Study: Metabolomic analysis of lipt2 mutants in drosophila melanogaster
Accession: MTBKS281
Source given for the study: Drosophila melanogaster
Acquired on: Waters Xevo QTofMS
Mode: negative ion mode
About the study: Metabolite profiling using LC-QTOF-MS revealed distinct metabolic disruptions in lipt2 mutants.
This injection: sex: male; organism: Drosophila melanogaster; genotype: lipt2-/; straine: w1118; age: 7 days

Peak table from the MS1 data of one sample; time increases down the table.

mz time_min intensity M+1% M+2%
102.956 0.12 6.1e0 - -
142.023 0.14 1.1e1 - -
216.921 0.14 3.4e0 - -
134.894 0.14 3.0e0 - -
236.967 0.15 3.0e0 - -
174.113 0.16 6.1e0 - -
181.075 0.17 8.1e0 - -
299.012 0.18 6.1e0 - -
142.019 0.19 1.1e1 - -
144.972 0.19 9.1e0 - -
110.900 0.21 1.7e1 - -
254.969 0.21 9.0e0 - -
89.025 0.21 5.1e0 - -
120.927 0.23 5.1e0 - -
116.973 0.24 1.6e1 - -
202.986 0.25 1.8e1 - -
170.832 0.25 7.1e0 - -
201.028 0.25 7.1e0 - -
216.923 0.25 5.1e0 - -
156.105 0.26 3.5e0 - -
119.032 0.29 1.4e1 - -
192.960 0.29 7.1e0 - -
72.944 0.30 1.5e1 - -
92.929 0.32 7.1e0 - -
202.090 0.32 4.1e0 - -
192.956 0.33 7.5e0 - -
172.829 0.33 6.1e0 - -
128.003 0.35 4.1e0 - -
102.956 0.39 7.1e0 - -
157.993 0.42 1.5e1 - -
116.974 0.44 1.2e1 - -
142.020 0.44 1.0e1 - -
89.025 0.44 5.1e0 - -
119.039 0.45 1.0e1 - -
120.926 0.45 7.1e0 - -
116.923 0.46 5.5e0 - -
128.959 0.47 1.8e1 - -
70.947 0.47 1.7e1 - -
125.045 0.47 5.1e0 - -
108.901 0.50 1.7e1 - -
110.902 0.50 1.7e1 - -
112.987 0.51 1.3e1 - -
134.943 0.56 1.6e1 - -
209.004 0.56 1.6e1 - -
321.998 0.56 1.2e1 - -
102.959 0.56 8.3e0 - -
696.937 0.57 2.4e1 - -
486.964 0.57 1.5e1 - -
144.972 0.57 1.2e1 - -
132.949 0.58 2.7e1 - -
485.008 0.58 2.0e1 - -
778.948 0.58 1.6e1 - -
632.892 0.59 2.7e1 - -
502.943 0.59 2.7e1 - -
714.884 0.59 2.2e1 - -
118.971 0.59 1.8e1 - -
534.904 0.60 2.9e1 - -
243.080 0.60 1.7e1 - -
582.983 0.60 1.7e1 - -
680.968 0.60 1.4e1 - -
796.873 0.61 1.4e1 - -
60.021 0.61 9.1e0 - -
567.951 0.61 9.0e0 - -
551.993 0.63 1.7e1 - -
435.080 0.63 1.7e1 - -
159.992 0.63 1.2e1 - -
131.082 0.64 2.9e1 - -
372.002 0.64 2.7e1 - -
241.092 0.64 1.4e1 - -
338.127 0.64 6.1e0 - -
381.011 0.65 2.8e1 - -
494.958 0.65 2.4e1 - -
396.982 0.65 2.4e1 - -
478.979 0.65 2.1e1 - -
398.979 0.65 1.5e1 - -
455.979 0.65 5.1e0 - -
301.005 0.66 1.6e1 - -
350.153 0.66 1.6e1 - -
109.042 0.67 1.3e1 - -
156.074 0.67 1.1e1 - -
136.054 0.67 9.1e0 - -
155.523 0.67 3.0e0 - -
238.027 0.68 2.2e1 - -
297.067 0.68 1.9e1 - -
212.016 0.68 1.7e1 - -
134.944 0.68 9.1e0 - -
227.997 0.70 2.5e1 - -
176.982 0.70 1.7e1 - -
192.022 0.70 5.1e0 - -
242.965 0.72 7.1e0 - -
109.038 0.74 7.1e0 - -
116.929 0.74 6.1e0 - -
334.131 0.77 1.3e1 - -
132.048 0.77 1.0e1 - -
221.984 0.77 5.1e0 - -
87.010 0.79 2.6e1 - -
151.060 0.79 2.1e1 - -
85.030 0.79 1.3e1 - -
395.104 0.80 2.4e1 - -
73.031 0.82 1.2e1 - -
538.154 0.86 2.8e1 - -
668.212 0.87 1.9e1 - -
687.220 0.87 1.0e1 - -
425.139 0.88 2.0e1 - -
169.043 0.88 1.8e1 - -
628.180 0.88 1.6e1 - -
884.268 0.89 2.7e1 - -
724.206 0.89 1.6e1 - -
99.005 0.89 6.5e0 - -
60.015 0.89 5.1e0 - -
112.987 0.91 1.1e1 - -
191.012 0.91 5.2e0 - -
212.033 0.92 1.3e1 - -
237.988 0.93 1.3e1 - -
240.964 0.93 7.3e0 - -
142.024 0.95 1.1e1 - -
143.973 0.95 6.1e0 - -
218.925 0.95 6.1e0 - -
823.214 0.95 4.1e0 - -
158.988 0.96 2.9e1 - -
299.007 0.96 5.6e0 - -
170.830 0.98 6.1e0 - -
144.973 0.98 4.1e0 - -
169.048 1.02 6.1e0 - -
197.970 1.04 5.1e0 - -
239.000 1.04 4.1e0 - -
156.101 1.07 6.1e0 - -
158.993 1.08 2.6e1 - -
116.971 1.09 1.1e1 - -
157.995 1.10 1.6e1 - -
202.096 1.10 1.3e1 - -
378.008 1.10 3.0e0 - -
215.942 1.12 4.1e0 - -
108.903 1.13 1.9e1 - -
218.031 1.13 1.1e1 - -
124.009 1.13 1.1e1 - -
223.975 1.13 6.1e0 - -
299.002 1.13 5.1e0 - -
128.961 1.14 1.6e1 - -
170.832 1.14 1.1e1 - -
110.901 1.15 1.4e1 - -
197.813 1.15 9.1e0 - -
187.011 1.15 9.1e0 - -
143.979 1.15 4.1e0 - -
114.055 1.16 1.4e1 - -
118.972 1.16 7.9e0 - -
168.838 1.16 7.6e0 - -
116.972 1.17 1.3e1 - -
220.041 1.17 7.1e0 - -
119.034 1.19 1.5e1 - -
213.936 1.19 4.1e0 - -
132.948 1.20 2.0e1 - -
102.959 1.20 7.1e0 - -
188.976 1.21 6.1e0 - -
101.028 1.21 5.1e0 - -
214.055 1.22 3.0e0 - -
244.969 1.24 6.1e0 - -
74.937 1.26 4.1e0 - -
134.943 1.27 1.0e1 - -
352.946 1.27 5.1e0 - -
181.072 1.28 1.5e1 - -
118.974 1.28 5.1e0 - -
108.903 1.29 1.9e1 - -
94.924 1.29 5.0e0 - -
201.028 1.30 1.6e1 - -
60.021 1.30 6.1e0 - -
112.984 1.31 9.5e0 - -
116.929 1.31 8.1e0 - -
228.067 1.31 7.1e0 - -
157.995 1.33 1.1e1 - -
112.896 1.33 6.1e0 - -
125.045 1.34 4.1e0 - -
89.026 1.35 9.1e0 - -
148.045 1.35 7.1e0 - -
434.934 1.35 3.0e0 - -
70.946 1.36 1.1e1 - -
142.021 1.36 9.1e0 - -
215.114 1.37 6.1e0 - -
94.929 1.38 5.1e0 - -
105.022 1.38 4.1e0 - -
157.990 1.40 1.7e1 - -
156.103 1.40 5.1e0 - -
220.034 1.42 1.4e1 - -
119.033 1.42 1.3e1 - -
116.928 1.42 6.1e0 - -
299.000 1.46 2.0e0 - -
142.023 1.47 8.7e0 - -
114.063 1.51 7.1e0 - -
89.024 1.57 8.1e0 - -
181.067 1.58 1.2e1 - -
102.954 1.58 8.1e0 - -
202.988 1.59 2.3e1 - -
201.029 1.61 6.6e0 - -
336.967 1.61 5.1e0 - -
78.963 1.62 5.4e0 - -
240.965 1.63 2.6e1 - -
278.041 1.63 1.0e1 - -
146.080 1.65 3.0e0 - -
128.964 1.68 1.1e1 - -
254.000 1.68 1.0e1 - -
200.094 1.68 1.0e1 - -
89.027 1.70 4.1e0 - -
108.901 1.72 1.3e1 - -
119.032 1.72 9.1e0 - -
70.949 1.73 2.3e1 - -
157.991 1.73 1.4e1 - -
104.952 1.73 4.1e0 - -
110.900 1.75 1.5e1 - -
116.973 1.75 1.2e1 - -
116.927 1.75 1.0e1 - -
112.990 1.75 1.0e1 - -
412.948 1.75 4.1e0 - -
134.049 1.75 4.1e0 - -
134.942 1.77 1.1e1 - -
60.020 1.77 5.1e0 - -
229.077 1.77 2.0e0 - -
287.169 1.78 1.0e1 - -
140.012 1.78 1.0e1 - -
135.032 1.78 6.1e0 - -
144.973 1.80 7.1e0 - -
92.926 1.80 6.1e0 - -
170.832 1.82 1.0e1 - -
118.968 1.82 6.1e0 - -
142.018 1.83 9.7e0 - -
172.829 1.83 7.4e0 - -
134.946 1.83 7.1e0 - -
202.989 1.84 2.0e1 - -
181.074 1.84 1.2e1 - -
278.044 1.84 6.1e0 - -
116.974 1.85 1.1e1 - -
87.010 1.85 4.1e0 - -
102.953 1.85 4.1e0 - -
200.101 1.88 8.1e0 - -
119.036 1.89 1.7e1 - -
72.945 1.90 1.6e1 - -
203.999 1.90 1.3e1 - -
219.979 1.91 2.5e1 - -
240.974 1.91 8.1e0 - -
518.068 1.93 1.6e1 - -
281.979 1.93 1.5e1 - -
184.000 1.95 2.6e1 - -
168.025 1.95 2.2e1 - -
72.943 1.95 2.0e1 - -
516.059 1.95 1.4e1 - -
554.024 1.96 1.1e1 - -
266.009 1.96 7.1e0 - -
88.042 1.96 5.1e0 - -
221.973 1.97 1.3e1 - -
74.941 1.97 6.1e0 - -
60.017 1.97 4.1e0 - -
282.981 1.98 5.1e0 - -
72.946 1.99 1.7e1 - -
134.896 1.99 9.1e0 - -
342.001 1.99 6.1e0 - -
174.834 1.99 3.0e0 - -
181.070 2.00 7.1e0 - -
404.990 2.02 6.1e0 - -
119.033 2.03 1.3e1 - -
192.952 2.03 4.1e0 - -
257.934 2.06 8.1e0 - -
114.053 2.06 7.1e0 - -
74.940 2.10 5.1e0 - -
118.969 2.10 3.6e0 - -
352.934 2.10 2.0e0 - -
170.836 2.11 8.1e0 - -
258.037 2.12 2.1e1 - -
119.034 2.12 1.6e1 - -
132.940 2.12 1.4e1 - -
142.021 2.12 8.1e0 - -
201.014 2.13 4.1e0 - -
242.966 2.14 6.1e0 - -
101.027 2.14 4.1e0 - -
61.022 2.14 2.0e0 - -
128.960 2.16 1.7e1 - -
111.017 2.16 2.0e0 - -
202.092 2.17 9.1e0 - -
234.967 2.20 4.1e0 - -
157.995 2.21 1.5e1 - -
181.072 2.23 1.4e1 - -
192.958 2.23 8.1e0 - -
120.924 2.24 7.3e0 - -
352.940 2.24 6.1e0 - -
116.973 2.25 1.2e1 - -
181.067 2.27 1.4e1 - -
87.009 2.27 3.0e0 - -
85.027 2.27 2.0e0 - -
102.958 2.28 1.1e1 - -
236.974 2.28 5.1e0 - -
112.985 2.30 1.6e1 - -
118.971 2.30 7.1e0 - -
144.971 2.31 9.2e0 - -
105.016 2.31 3.0e0 - -
333.057 2.32 7.1e0 - -
401.130 2.32 2.0e0 - -
116.924 2.34 1.2e1 - -
170.834 2.34 7.1e0 - -
74.939 2.34 2.0e0 - -
226.996 2.35 1.5e1 - -
108.904 2.37 1.8e1 - -
200.097 2.37 1.1e1 - -
170.827 2.37 9.4e0 - -
172.826 2.37 8.1e0 - -
134.891 2.37 7.1e0 - -
163.927 2.37 2.0e0 - -
128.960 2.38 1.8e1 - -
192.962 2.38 9.1e0 - -
72.944 2.39 2.0e1 - -
181.072 2.39 1.2e1 - -
173.006 2.40 7.1e0 - -
181.067 2.44 1.1e1 - -
120.930 2.45 5.1e0 - -
179.051 2.45 3.0e0 - -
60.021 2.46 4.1e0 - -
142.014 2.47 9.1e0 - -
71.014 2.48 9.6e0 - -
130.960 2.48 4.4e0 - -
157.251 2.48 2.0e0 - -
158.989 2.49 2.0e1 - -
89.024 2.49 1.1e1 - -
114.051 2.49 6.1e0 - -
177.038 2.51 9.1e0 - -
170.829 2.52 7.1e0 - -
299.007 2.52 4.1e0 - -
196.464 2.52 3.0e0 - -
390.997 2.53 4.1e0 - -
144.974 2.55 4.1e0 - -
87.010 2.58 6.1e0 - -
174.824 2.58 4.1e0 - -
72.993 2.60 1.8e1 - -
227.997 2.60 8.1e0 - -
113.023 2.60 4.1e0 - -
99.007 2.61 1.7e1 - -
195.300 2.62 2.4e1 - -
180.931 2.62 2.1e1 - -
165.040 2.62 1.5e1 - -
234.904 2.62 1.2e1 - -
164.954 2.63 1.2e1 - -
181.071 2.63 1.0e1 - -
724.780 2.63 3.0e0 - -
368.839 2.65 2.0e1 - -
191.018 2.66 2.7e1 - -
136.892 2.66 1.8e1 - -
179.049 2.66 1.6e1 - -
880.681 2.66 7.1e0 - -
198.523 2.66 4.1e0 - -
99.011 2.67 2.4e1 - -
116.924 2.67 1.7e1 - -
194.034 2.67 1.1e1 - -
135.895 2.67 6.6e0 - -
156.925 2.67 6.1e0 - -
89.024 2.68 2.7e1 - -
115.011 2.68 3.6e0 - -
208.984 2.69 2.6e1 - -
172.897 2.69 2.1e1 - -
185.020 2.69 1.3e1 - -
100.936 2.70 4.1e0 - -
74.943 2.72 1.6e1 - -
168.840 2.72 9.1e0 - -
156.100 2.72 5.1e0 - -
110.901 2.73 2.7e1 - -
99.049 2.74 2.0e0 - -
112.896 2.75 6.1e0 - -
105.022 2.75 4.1e0 - -
92.926 2.77 1.1e1 - -
157.994 2.77 9.7e0 - -
218.007 2.77 6.1e0 - -
242.087 2.77 4.1e0 - -
236.944 2.77 2.0e0 - -
116.972 2.79 1.2e1 - -
94.922 2.79 7.0e0 - -
204.094 2.79 5.1e0 - -
112.984 2.81 1.0e1 - -
206.884 2.81 3.0e0 - -
87.014 2.82 2.0e0 - -
134.045 2.83 2.1e1 - -
202.984 2.83 1.4e1 - -
92.929 2.84 1.2e1 - -
170.021 2.84 1.1e1 - -
204.094 2.84 5.1e0 - -
119.038 2.86 1.3e1 - -
256.957 2.86 1.1e1 - -
158.988 2.87 1.6e1 - -
142.018 2.87 9.6e0 - -
181.070 2.87 8.1e0 - -
172.833 2.88 2.6e1 - -
170.834 2.88 2.6e1 - -
174.830 2.88 9.5e0 - -
112.988 2.89 1.0e1 - -
116.927 2.89 8.1e0 - -
481.005 2.90 2.1e1 - -
294.158 2.91 2.8e1 - -
138.973 2.91 3.0e0 - -
296.982 2.93 1.6e1 - -
125.042 2.95 4.1e0 - -
90.999 2.97 3.0e0 - -
170.014 2.97 3.0e0 - -
156.101 2.98 6.1e0 - -
114.058 2.98 6.1e0 - -
143.972 2.98 5.1e0 - -
116.971 3.02 1.1e1 - -
